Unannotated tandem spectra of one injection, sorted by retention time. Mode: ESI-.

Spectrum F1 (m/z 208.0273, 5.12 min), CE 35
[70.028,46]|[72.044,135]|[98.023,562]|
[100.039,613]|[120.995,45]|[130.049,999]|
[174.039,102]

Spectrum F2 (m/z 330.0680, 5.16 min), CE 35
[61.987,999]

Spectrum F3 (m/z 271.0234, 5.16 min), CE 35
[61.987,510]|[72.044,32]|[98.023,200]|
[100.039,230]|[120.995,36]|[130.049,999]|
[174.039,305]|[208.027,179]

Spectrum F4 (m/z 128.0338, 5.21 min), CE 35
[50.957,9]|[82.028,16]|[98.854,12]|
[128.034,999]

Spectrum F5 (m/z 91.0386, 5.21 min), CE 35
[58.005,108]|[59.012,999]|[71.012,102]|
[72.992,156]|[89.023,131]|[91.038,68]

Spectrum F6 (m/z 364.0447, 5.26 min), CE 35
[111.019,999]|[155.008,239]

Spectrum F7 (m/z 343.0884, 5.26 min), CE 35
[111.019,999]|[155.008,211]

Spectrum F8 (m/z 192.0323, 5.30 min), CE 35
[59.012,161]|[71.012,373]|[75.007,999]|
[84.044,163]|[85.028,401]|[85.047,178]|
[91.021,752]|[92.024,283]|[98.023,116]|
[101.023,131]|[104.999,139]|[129.018,209]|
[129.060,177]|[130.086,172]|[147.028,169]|
[165.038,94]

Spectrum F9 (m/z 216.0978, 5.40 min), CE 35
[61.987,42]|[74.023,246]|[84.044,30]|
[87.055,124]|[88.039,51]|[118.050,32]|
[126.904,58]|[131.045,999]|[155.045,65]|
[157.061,42]|[174.112,45]|[175.071,132]

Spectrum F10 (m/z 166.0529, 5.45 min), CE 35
[68.994,26]|[79.956,318]|[80.964,29]|
[122.071,27]|[166.053,999]

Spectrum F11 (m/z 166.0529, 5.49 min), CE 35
[69.953,47]|[72.036,41]|[72.885,48]|
[79.936,42]|[81.952,999]|[82.960,61]|
[122.932,52]|[124.076,59]|[151.050,63]

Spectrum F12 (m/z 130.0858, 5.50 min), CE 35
[130.039,6]|[130.048,19]|[130.086,999]|
[130.119,6]|[130.129,13]

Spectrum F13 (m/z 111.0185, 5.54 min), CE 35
[65.055,28]|[78.958,48]|[111.019,999]

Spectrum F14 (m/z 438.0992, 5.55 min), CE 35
[74.023,44]|[128.034,35]|[130.085,43]|
[131.045,307]|[131.081,35]|[140.034,48]|
[143.045,54]|[144.113,40]|[153.029,999]|
[156.065,31]|[169.097,68]|[170.092,30]|
[171.040,63]|[173.103,38]|[175.071,111]|
[183.039,101]|[183.149,32]|[184.144,124]|
[196.058,55]|[219.099,140]|[227.139,142]|
[228.135,140]|[243.062,210]|[270.156,169]|
[398.241,94]|[423.233,41]

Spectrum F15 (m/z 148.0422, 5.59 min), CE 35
[71.012,62]|[72.992,50]|[75.007,276]|
[87.007,72]|[89.023,177]|[107.035,95]|
[108.019,73]|[126.029,214]|[131.034,45]|
[133.014,999]

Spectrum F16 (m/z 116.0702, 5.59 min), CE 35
[116.037,14]|[116.070,999]|[116.099,8]|
[116.107,9]

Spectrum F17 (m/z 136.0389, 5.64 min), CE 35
[80.964,33]|[92.049,999]|[93.052,46]|
[136.039,516]

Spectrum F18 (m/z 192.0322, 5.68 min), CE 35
[58.986,44]|[59.012,210]|[71.012,271]|
[72.992,71]|[73.028,118]|[75.007,377]|
[83.012,128]|[85.028,970]|[89.023,69]|
[91.021,196]|[92.024,78]|[93.017,87]|
[95.049,142]|[99.007,82]|[101.023,122]|
[105.018,276]|[112.936,77]|[113.023,75]|
[129.017,148]|[130.992,89]|[131.033,814]|
[147.029,166]|[149.108,65]|[165.039,84]|
[175.060,999]

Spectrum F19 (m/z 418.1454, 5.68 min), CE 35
[130.086,133]|[140.034,65]|[153.029,999]|
[156.065,263]|[174.076,395]|[183.040,127]|
[243.061,214]

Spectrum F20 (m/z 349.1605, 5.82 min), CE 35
[130.086,414]|[156.065,788]|[174.076,999]

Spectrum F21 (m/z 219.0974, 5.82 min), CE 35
[74.023,250]|[87.055,129]|[118.049,39]|
[131.045,999]|[157.061,49]|[175.071,114]|
[219.098,32]

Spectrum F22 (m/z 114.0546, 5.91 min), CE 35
[66.033,17]|[86.023,6]|[114.055,999]

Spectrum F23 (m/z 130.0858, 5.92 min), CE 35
[84.080,10]|[87.055,8]|[130.086,999]

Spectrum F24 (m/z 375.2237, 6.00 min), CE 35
[145.097,118]|[187.107,999]

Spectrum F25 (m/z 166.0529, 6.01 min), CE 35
[68.994,42]|[79.956,343]|[80.036,12]|
[80.964,30]|[107.047,32]|[122.071,117]|
[166.053,999]

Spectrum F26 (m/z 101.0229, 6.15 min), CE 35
[56.994,999]|[57.033,96]|[60.992,578]|
[71.012,71]|[73.028,98]|[74.023,38]|
[101.023,168]

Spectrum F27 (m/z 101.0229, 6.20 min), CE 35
[57.033,82]|[59.012,416]|[59.024,74]|
[60.008,999]|[72.007,49]|[74.023,34]|
[95.931,32]

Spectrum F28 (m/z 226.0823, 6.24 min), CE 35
[78.957,74]|[96.008,121]|[110.059,36]|
[111.055,43]|[123.055,999]|[154.061,140]|
[167.045,476]|[180.065,39]|[183.076,55]

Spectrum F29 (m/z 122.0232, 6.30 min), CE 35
[67.062,17]|[78.033,56]|[80.036,43]|
[94.028,63]|[96.900,18]|[107.047,54]|
[110.990,19]|[122.023,999]

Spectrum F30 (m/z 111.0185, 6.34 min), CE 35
[52.510,43]|[67.029,81]|[81.641,43]|
[92.807,44]|[95.545,46]|[98.661,48]|
[111.018,999]

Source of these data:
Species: Saccharomyces cerevisiae
Acquired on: Thermo Q Exactive Orbitrap
This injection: extract: 80% methanol; medium: yeast Synthetic Complete Medium; genotype: wild type; material: yeast cells
Study: A pathogenic role for histone H3 copper reductase activity in a yeast model of Friedreich’s Ataxia
Repository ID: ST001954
